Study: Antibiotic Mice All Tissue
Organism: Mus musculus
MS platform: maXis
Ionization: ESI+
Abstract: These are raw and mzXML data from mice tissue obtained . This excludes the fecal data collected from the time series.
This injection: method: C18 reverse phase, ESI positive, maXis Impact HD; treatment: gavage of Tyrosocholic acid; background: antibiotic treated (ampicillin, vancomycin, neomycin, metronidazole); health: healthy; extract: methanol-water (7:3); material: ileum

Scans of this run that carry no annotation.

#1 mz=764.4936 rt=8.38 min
productMz=86.088 abundance=8
productMz=101.076 abundance=6
productMz=121.100 abundance=5
productMz=123.116 abundance=5
productMz=155.011 abundance=7
productMz=175.107 abundance=6
productMz=184.071 abundance=100
productMz=185.072 abundance=15
productMz=186.073 abundance=6
productMz=203.148 abundance=6
productMz=302.080 abundance=6
productMz=308.279 abundance=6
productMz=317.193 abundance=7
productMz=318.285 abundance=6
productMz=622.407 abundance=5
productMz=627.538 abundance=12
productMz=648.407 abundance=8
productMz=666.403 abundance=6
productMz=666.451 abundance=6
productMz=745.500 abundance=6
productMz=764.495 abundance=56

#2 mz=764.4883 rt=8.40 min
productMz=86.099 abundance=13
productMz=105.068 abundance=8
productMz=133.090 abundance=24
productMz=148.006 abundance=9
productMz=148.074 abundance=9
productMz=151.088 abundance=9
productMz=181.097 abundance=8
productMz=184.073 abundance=92
productMz=185.075 abundance=12
productMz=186.082 abundance=10
productMz=319.240 abundance=11
productMz=341.294 abundance=8
productMz=398.205 abundance=9
productMz=436.283 abundance=9
productMz=438.306 abundance=10
productMz=620.445 abundance=13
productMz=627.537 abundance=16
productMz=666.438 abundance=17
productMz=667.409 abundance=11
productMz=719.450 abundance=11
productMz=747.464 abundance=8
productMz=764.490 abundance=100

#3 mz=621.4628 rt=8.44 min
productMz=165.087 abundance=5
productMz=186.962 abundance=6
productMz=270.975 abundance=7
productMz=289.940 abundance=9
productMz=290.921 abundance=9
productMz=291.927 abundance=6
productMz=292.927 abundance=9
productMz=331.948 abundance=13
productMz=337.229 abundance=41
productMz=351.955 abundance=16
productMz=393.970 abundance=29
productMz=413.974 abundance=17
productMz=415.967 abundance=17
productMz=455.979 abundance=19
productMz=475.989 abundance=14
productMz=477.925 abundance=5
productMz=477.992 abundance=31
productMz=478.964 abundance=6
productMz=539.997 abundance=100
productMz=541.003 abundance=9
productMz=558.015 abundance=37
productMz=621.465 abundance=55

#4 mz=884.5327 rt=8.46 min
productMz=77.035 abundance=6
productMz=131.091 abundance=6
productMz=133.099 abundance=7
productMz=159.117 abundance=7
productMz=167.084 abundance=6
productMz=173.131 abundance=6
productMz=199.140 abundance=6
productMz=202.115 abundance=6
productMz=255.168 abundance=5
productMz=269.238 abundance=6
productMz=283.016 abundance=15
productMz=305.980 abundance=6
productMz=385.269 abundance=100
productMz=386.267 abundance=28
productMz=407.252 abundance=9
productMz=475.278 abundance=6
productMz=505.235 abundance=12
productMz=695.477 abundance=6
productMz=831.485 abundance=6
productMz=881.495 abundance=6

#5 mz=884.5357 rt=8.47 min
productMz=86.096 abundance=5
productMz=159.073 abundance=5
productMz=184.071 abundance=7
productMz=195.116 abundance=5
productMz=213.161 abundance=9
productMz=227.145 abundance=7
productMz=229.189 abundance=5
productMz=241.161 abundance=7
productMz=259.147 abundance=8
productMz=311.224 abundance=7
productMz=341.308 abundance=7
productMz=385.269 abundance=100
productMz=386.275 abundance=25
productMz=443.274 abundance=5
productMz=499.304 abundance=6
productMz=499.341 abundance=5
productMz=505.240 abundance=11
productMz=627.531 abundance=8
productMz=638.364 abundance=5
productMz=882.466 abundance=5
productMz=884.547 abundance=5

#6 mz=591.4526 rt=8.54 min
productMz=104.075 abundance=3
productMz=110.103 abundance=3
productMz=184.074 abundance=5
productMz=246.235 abundance=5
productMz=268.096 abundance=3
productMz=293.204 abundance=32
productMz=294.207 abundance=4
productMz=321.233 abundance=29
productMz=322.243 abundance=4
productMz=323.236 abundance=3
productMz=323.277 abundance=3
productMz=334.247 abundance=3
productMz=409.337 abundance=3
productMz=483.414 abundance=3
productMz=575.440 abundance=3
productMz=589.439 abundance=3
productMz=591.455 abundance=100

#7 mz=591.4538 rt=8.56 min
productMz=104.106 abundance=2
productMz=137.061 abundance=2
productMz=147.079 abundance=2
productMz=184.064 abundance=2
productMz=258.228 abundance=2
productMz=293.203 abundance=35
productMz=294.210 abundance=8
productMz=312.166 abundance=2
productMz=321.236 abundance=28
productMz=322.239 abundance=8
productMz=333.255 abundance=2
productMz=345.272 abundance=2
productMz=448.277 abundance=2
productMz=535.148 abundance=2
productMz=560.241 abundance=2
productMz=591.455 abundance=100

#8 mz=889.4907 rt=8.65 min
productMz=105.071 abundance=5
productMz=120.089 abundance=6
productMz=176.984 abundance=6
productMz=177.105 abundance=5
productMz=183.112 abundance=5
productMz=187.108 abundance=6
productMz=227.170 abundance=5
productMz=231.186 abundance=6
productMz=249.169 abundance=8
productMz=294.216 abundance=8
productMz=348.913 abundance=5
productMz=385.263 abundance=31
productMz=386.275 abundance=25
productMz=387.268 abundance=6
productMz=407.246 abundance=13
productMz=425.257 abundance=5
productMz=487.225 abundance=21
productMz=505.227 abundance=100
productMz=506.230 abundance=31
productMz=507.229 abundance=7
productMz=697.398 abundance=6
productMz=889.489 abundance=31

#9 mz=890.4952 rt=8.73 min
productMz=101.059 abundance=5
productMz=120.965 abundance=5
productMz=160.101 abundance=6
productMz=177.054 abundance=7
productMz=183.120 abundance=5
productMz=184.076 abundance=5
productMz=194.999 abundance=11
productMz=285.935 abundance=5
productMz=385.268 abundance=13
productMz=386.276 abundance=9
productMz=407.257 abundance=12
productMz=408.267 abundance=8
productMz=425.270 abundance=6
productMz=487.218 abundance=12
productMz=505.227 abundance=100
productMz=506.236 abundance=28
productMz=549.358 abundance=5
productMz=890.493 abundance=26

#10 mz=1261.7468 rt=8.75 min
productMz=186.077 abundance=5
productMz=204.087 abundance=31
productMz=366.138 abundance=100
productMz=367.140 abundance=13

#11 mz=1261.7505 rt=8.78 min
productMz=186.075 abundance=5
productMz=204.085 abundance=15
productMz=366.136 abundance=100
productMz=367.138 abundance=17

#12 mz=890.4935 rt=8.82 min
productMz=107.083 abundance=5
productMz=283.997 abundance=5
productMz=341.294 abundance=5
productMz=385.269 abundance=17
productMz=386.276 abundance=13
productMz=387.278 abundance=5
productMz=425.249 abundance=5
productMz=487.210 abundance=17
productMz=505.231 abundance=100
productMz=506.228 abundance=24
productMz=507.242 abundance=8
productMz=890.484 abundance=17

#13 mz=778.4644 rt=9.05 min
productMz=130.049 abundance=4
productMz=146.979 abundance=4
productMz=165.091 abundance=19
productMz=172.059 abundance=9
productMz=184.071 abundance=100
productMz=257.059 abundance=7
productMz=275.033 abundance=6
productMz=275.066 abundance=18
productMz=276.066 abundance=7
productMz=350.092 abundance=10
productMz=597.478 abundance=7

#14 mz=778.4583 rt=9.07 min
productMz=165.089 abundance=16
productMz=172.057 abundance=7
productMz=179.044 abundance=7
productMz=184.070 abundance=100
productMz=247.072 abundance=14
productMz=275.068 abundance=26
productMz=350.108 abundance=6

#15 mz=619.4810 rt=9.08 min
productMz=125.137 abundance=17
productMz=184.025 abundance=12
productMz=204.974 abundance=18
productMz=264.192 abundance=15
productMz=266.988 abundance=20
productMz=267.931 abundance=13
productMz=289.257 abundance=12
productMz=291.935 abundance=16
productMz=321.239 abundance=12
productMz=331.944 abundance=23
productMz=333.947 abundance=14
productMz=352.930 abundance=18
productMz=360.122 abundance=13
productMz=373.958 abundance=15
productMz=393.969 abundance=40
productMz=395.960 abundance=16
productMz=413.970 abundance=41
productMz=455.976 abundance=20
productMz=475.993 abundance=50
productMz=477.985 abundance=71
productMz=539.993 abundance=100
productMz=558.012 abundance=38

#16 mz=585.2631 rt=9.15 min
productMz=131.084 abundance=4
productMz=133.099 abundance=6
productMz=144.092 abundance=6
productMz=145.101 abundance=10
productMz=157.104 abundance=8
productMz=165.079 abundance=4
productMz=171.113 abundance=4
productMz=203.143 abundance=8
productMz=207.110 abundance=4
productMz=223.091 abundance=4
productMz=227.071 abundance=4
productMz=227.116 abundance=15
productMz=237.166 abundance=4
productMz=247.157 abundance=4
productMz=269.097 abundance=8
productMz=272.150 abundance=5
productMz=285.121 abundance=4
productMz=286.131 abundance=20
productMz=287.135 abundance=5
productMz=299.134 abundance=100
productMz=300.138 abundance=29
productMz=569.238 abundance=5

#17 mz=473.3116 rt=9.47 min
productMz=106.070 abundance=6
productMz=144.084 abundance=6
productMz=147.116 abundance=5
productMz=173.037 abundance=7
productMz=249.065 abundance=85
productMz=250.076 abundance=10
productMz=305.127 abundance=100
productMz=306.129 abundance=33
productMz=307.142 abundance=5
productMz=361.187 abundance=72
productMz=362.196 abundance=19
productMz=417.247 abundance=12
productMz=418.270 abundance=8

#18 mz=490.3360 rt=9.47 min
productMz=109.094 abundance=6
productMz=206.078 abundance=7
productMz=305.123 abundance=46
productMz=306.129 abundance=27
productMz=361.189 abundance=100
productMz=362.189 abundance=21
productMz=417.248 abundance=19
productMz=418.256 abundance=6
productMz=473.316 abundance=6
productMz=474.336 abundance=5

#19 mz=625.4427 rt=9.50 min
productMz=99.083 abundance=5
productMz=112.117 abundance=5
productMz=165.076 abundance=10
productMz=165.090 abundance=11
productMz=166.068 abundance=6
productMz=166.099 abundance=11
productMz=221.094 abundance=6
productMz=225.027 abundance=6
productMz=250.975 abundance=5
productMz=269.941 abundance=6
productMz=393.935 abundance=6
productMz=393.960 abundance=6
productMz=431.382 abundance=9
productMz=455.982 abundance=5
productMz=475.987 abundance=6
productMz=479.004 abundance=7
productMz=540.003 abundance=12
productMz=541.015 abundance=5
productMz=558.013 abundance=8
productMz=621.893 abundance=6
productMz=622.024 abundance=100
productMz=623.034 abundance=33

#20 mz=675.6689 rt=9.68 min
productMz=95.085 abundance=6
productMz=125.095 abundance=4
productMz=125.131 abundance=7
productMz=128.106 abundance=6
productMz=142.117 abundance=5
productMz=163.146 abundance=5
productMz=184.163 abundance=8
productMz=191.177 abundance=4
productMz=212.196 abundance=5
productMz=226.223 abundance=4
productMz=233.222 abundance=4
productMz=240.231 abundance=5
productMz=247.243 abundance=4
productMz=268.255 abundance=6
productMz=303.302 abundance=18
productMz=304.307 abundance=4
productMz=321.312 abundance=24
productMz=322.314 abundance=10
productMz=338.338 abundance=100
productMz=339.338 abundance=27

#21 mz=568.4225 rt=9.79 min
productMz=119.086 abundance=9
productMz=128.061 abundance=5
productMz=133.099 abundance=11
productMz=145.102 abundance=15
productMz=147.116 abundance=9
productMz=157.098 abundance=8
productMz=171.112 abundance=5
productMz=173.129 abundance=11
productMz=175.150 abundance=6
productMz=183.113 abundance=4
productMz=185.128 abundance=5
productMz=187.147 abundance=6
productMz=197.127 abundance=7
productMz=209.131 abundance=7
productMz=223.143 abundance=6
productMz=225.161 abundance=8
productMz=249.165 abundance=4
productMz=252.268 abundance=18
productMz=264.265 abundance=100
productMz=265.268 abundance=34
productMz=282.275 abundance=20
productMz=283.278 abundance=6

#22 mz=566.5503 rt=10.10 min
productMz=111.113 abundance=6
productMz=121.093 abundance=5
productMz=203.172 abundance=5
productMz=252.269 abundance=15
productMz=253.266 abundance=7
productMz=259.241 abundance=5
productMz=264.265 abundance=100
productMz=265.270 abundance=24
productMz=266.267 abundance=5
productMz=281.292 abundance=11
productMz=282.231 abundance=10
productMz=282.273 abundance=93
productMz=283.283 abundance=30
productMz=292.300 abundance=4
productMz=299.303 abundance=12
productMz=300.286 abundance=5
productMz=309.323 abundance=13
productMz=310.304 abundance=65
productMz=311.309 abundance=19
productMz=312.300 abundance=6
productMz=327.327 abundance=13
productMz=423.385 abundance=4

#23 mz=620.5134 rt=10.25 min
productMz=81.059 abundance=22
productMz=109.097 abundance=34
productMz=141.158 abundance=16
productMz=143.083 abundance=17
productMz=171.945 abundance=18
productMz=197.162 abundance=19
productMz=209.946 abundance=24
productMz=245.233 abundance=18
productMz=289.941 abundance=28
productMz=291.942 abundance=17
productMz=331.957 abundance=19
productMz=332.915 abundance=15
productMz=363.290 abundance=25
productMz=393.969 abundance=23
productMz=415.966 abundance=26
productMz=455.981 abundance=25
productMz=475.982 abundance=29
productMz=477.980 abundance=26
productMz=540.004 abundance=100
productMz=558.011 abundance=41

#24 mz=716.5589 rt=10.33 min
productMz=252.264 abundance=30
productMz=253.273 abundance=4
productMz=254.244 abundance=5
productMz=264.265 abundance=100
productMz=265.270 abundance=19
productMz=282.253 abundance=4
productMz=282.279 abundance=9
productMz=283.278 abundance=5
productMz=506.486 abundance=5
productMz=518.489 abundance=23
productMz=519.484 abundance=7
productMz=520.491 abundance=4
productMz=536.496 abundance=8
productMz=680.494 abundance=6

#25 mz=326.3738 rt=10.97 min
productMz=80.949 abundance=6
productMz=82.947 abundance=16
productMz=109.101 abundance=5
productMz=117.957 abundance=5
productMz=133.996 abundance=4
productMz=135.002 abundance=5
productMz=162.012 abundance=5
productMz=185.202 abundance=5
productMz=186.220 abundance=59
productMz=187.221 abundance=11
productMz=198.130 abundance=4
productMz=213.007 abundance=5
productMz=266.094 abundance=4
productMz=324.352 abundance=5
productMz=326.378 abundance=100

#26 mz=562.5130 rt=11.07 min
productMz=252.263 abundance=12
productMz=262.246 abundance=10
productMz=264.206 abundance=5
productMz=264.265 abundance=100
productMz=265.271 abundance=9
productMz=266.278 abundance=7
productMz=282.270 abundance=12

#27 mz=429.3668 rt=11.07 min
productMz=85.026 abundance=7
productMz=119.061 abundance=7
productMz=121.100 abundance=5
productMz=135.080 abundance=6
productMz=136.115 abundance=6
productMz=137.095 abundance=9
productMz=149.093 abundance=6
productMz=163.112 abundance=6
productMz=164.074 abundance=8
productMz=165.089 abundance=100
productMz=174.131 abundance=8
productMz=175.112 abundance=9
productMz=176.074 abundance=5
productMz=177.088 abundance=14
productMz=186.086 abundance=5
productMz=187.068 abundance=6
productMz=191.101 abundance=10
productMz=201.127 abundance=9
productMz=205.120 abundance=9
productMz=206.121 abundance=6
productMz=233.160 abundance=6
productMz=427.373 abundance=7

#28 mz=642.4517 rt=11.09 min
productMz=80.955 abundance=6
productMz=123.035 abundance=5
productMz=584.398 abundance=5
productMz=584.495 abundance=100
productMz=585.489 abundance=40
productMz=586.492 abundance=11
productMz=605.447 abundance=8

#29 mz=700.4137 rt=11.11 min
productMz=96.044 abundance=6
productMz=119.087 abundance=6
productMz=123.112 abundance=6
productMz=149.043 abundance=5
productMz=196.861 abundance=5
productMz=204.977 abundance=6
productMz=215.134 abundance=5
productMz=223.056 abundance=7
productMz=299.011 abundance=7
productMz=299.057 abundance=12
productMz=355.063 abundance=14
productMz=584.390 abundance=5
productMz=584.499 abundance=100
productMz=585.491 abundance=40
productMz=586.521 abundance=10

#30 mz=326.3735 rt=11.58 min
productMz=184.204 abundance=12
productMz=185.209 abundance=5
productMz=186.219 abundance=100
productMz=187.228 abundance=10
productMz=326.373 abundance=76

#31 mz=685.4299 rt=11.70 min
productMz=129.984 abundance=7
productMz=218.912 abundance=6
productMz=238.897 abundance=6
productMz=240.917 abundance=6
productMz=253.065 abundance=6
productMz=313.176 abundance=6
productMz=324.221 abundance=7
productMz=553.337 abundance=6
productMz=619.456 abundance=7
productMz=685.426 abundance=100

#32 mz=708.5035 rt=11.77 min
productMz=439.195 abundance=16
productMz=495.262 abundance=72
productMz=496.262 abundance=46
productMz=551.238 abundance=6
productMz=551.324 abundance=100
productMz=552.326 abundance=20
productMz=607.386 abundance=74
productMz=608.391 abundance=46
productMz=609.378 abundance=14
productMz=639.486 abundance=22
productMz=640.451 abundance=5
productMz=640.508 abundance=7
productMz=663.368 abundance=6
productMz=663.451 abundance=53
productMz=664.455 abundance=42
productMz=665.471 abundance=7

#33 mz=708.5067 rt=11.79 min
productMz=190.055 abundance=5
productMz=439.192 abundance=8
productMz=495.260 abundance=52
productMz=496.266 abundance=19
productMz=497.259 abundance=9
productMz=551.322 abundance=100
productMz=552.327 abundance=39
productMz=553.328 abundance=5
productMz=607.386 abundance=75
productMz=608.396 abundance=34
productMz=609.339 abundance=5
productMz=609.392 abundance=9
productMz=639.490 abundance=11
productMz=640.495 abundance=11
productMz=663.451 abundance=49
productMz=664.453 abundance=23
productMz=665.452 abundance=7

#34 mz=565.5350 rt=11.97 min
productMz=252.254 abundance=6
productMz=264.265 abundance=100
productMz=265.268 abundance=17
productMz=282.280 abundance=13
productMz=283.280 abundance=8

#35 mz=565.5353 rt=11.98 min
productMz=252.271 abundance=14
productMz=253.267 abundance=11
productMz=264.267 abundance=100
productMz=265.269 abundance=27
productMz=282.281 abundance=13

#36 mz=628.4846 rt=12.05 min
productMz=90.972 abundance=5
productMz=95.083 abundance=6
productMz=198.144 abundance=6
productMz=218.906 abundance=5
productMz=560.502 abundance=100
productMz=561.498 abundance=44
productMz=562.449 abundance=5
productMz=562.511 abundance=11

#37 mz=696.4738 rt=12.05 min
productMz=132.981 abundance=10
productMz=512.961 abundance=5
productMz=560.497 abundance=100
productMz=561.495 abundance=43
productMz=586.506 abundance=10
productMz=628.408 abundance=6

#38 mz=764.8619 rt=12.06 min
productMz=158.952 abundance=13
productMz=226.950 abundance=100
productMz=272.974 abundance=6
productMz=297.079 abundance=5
productMz=331.211 abundance=8
productMz=397.954 abundance=6
productMz=560.498 abundance=17
productMz=561.510 abundance=9
productMz=586.509 abundance=6
productMz=587.515 abundance=10

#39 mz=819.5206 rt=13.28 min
productMz=95.090 abundance=7
productMz=109.069 abundance=5
productMz=113.105 abundance=6
productMz=125.092 abundance=6
productMz=133.103 abundance=12
productMz=139.142 abundance=5
productMz=147.113 abundance=5
productMz=149.129 abundance=5
productMz=159.117 abundance=8
productMz=184.073 abundance=33
productMz=209.132 abundance=6
productMz=282.172 abundance=5
productMz=322.213 abundance=5
productMz=337.233 abundance=12
productMz=337.275 abundance=100
productMz=338.252 abundance=7
productMz=338.278 abundance=17
productMz=339.277 abundance=7
productMz=385.271 abundance=28
productMz=386.272 abundance=18

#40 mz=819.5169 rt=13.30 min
productMz=81.071 abundance=5
productMz=93.066 abundance=5
productMz=95.088 abundance=6
productMz=119.070 abundance=6
productMz=131.084 abundance=5
productMz=133.092 abundance=5
productMz=184.071 abundance=15
productMz=201.135 abundance=6
productMz=263.232 abundance=8
productMz=267.137 abundance=5
productMz=337.274 abundance=100
productMz=338.276 abundance=16
productMz=338.313 abundance=6
productMz=385.271 abundance=20
productMz=386.277 abundance=11
productMz=783.507 abundance=6
productMz=802.542 abundance=5
